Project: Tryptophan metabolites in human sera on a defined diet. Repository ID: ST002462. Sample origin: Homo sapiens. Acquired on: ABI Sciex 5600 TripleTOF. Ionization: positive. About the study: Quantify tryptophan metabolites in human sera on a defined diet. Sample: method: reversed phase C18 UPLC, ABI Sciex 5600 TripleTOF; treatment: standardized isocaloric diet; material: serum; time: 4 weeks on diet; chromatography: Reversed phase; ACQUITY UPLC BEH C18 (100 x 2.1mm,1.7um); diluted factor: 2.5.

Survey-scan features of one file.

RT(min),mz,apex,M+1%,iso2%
0.23,303.922,2.0e2,-,-
0.23,245.883,1.4e2,-,-
0.23,178.142,1.4e2,-,-
0.23,141.997,1.1e2,-,-
0.23,163.127,1.0e2,-,-
0.27,243.994,9.4e1,-,-
0.27,253.209,8.1e1,-,-
0.27,123.128,6.4e1,-,-
0.31,215.129,1.1e2,-,-
0.31,170.133,9.6e1,-,-
0.39,383.339,2.8e2,-,-
0.39,286.957,2.1e2,-,-
0.39,154.982,2.1e2,-,-
0.39,188.079,1.7e2,-,-
0.39,117.970,1.6e2,-,-
0.39,137.078,1.3e2,-,-
0.39,276.928,1.2e2,-,-
0.39,139.088,1.1e2,-,-
0.39,234.887,1.0e2,-,-
0.39,193.939,9.3e1,-,-
0.39,158.172,8.4e1,-,-
0.39,101.069,6.8e1,-,-
0.39,189.982,6.6e1,-,-
0.42,241.281,3.6e2,-,-
0.42,84.003,7.0e1,-,-
0.46,205.110,6.9e2,-,-
0.46,144.116,5.5e2,-,-
0.46,220.207,5.1e2,-,-
0.46,225.984,4.6e2,-,-
0.46,100.084,2.7e2,-,-
0.46,212.903,2.5e2,-,-
0.46,255.260,2.5e2,-,-
0.46,113.119,2.5e2,-,-
0.46,349.330,2.2e2,-,-
0.46,341.138,1.4e2,-,-
0.46,90.515,1.1e2,-,-
0.58,241.912,1.7e2,-,-
0.58,279.128,1.0e2,-,-
0.58,211.170,8.9e1,-,-
0.65,82.020,7.9e2,-,-
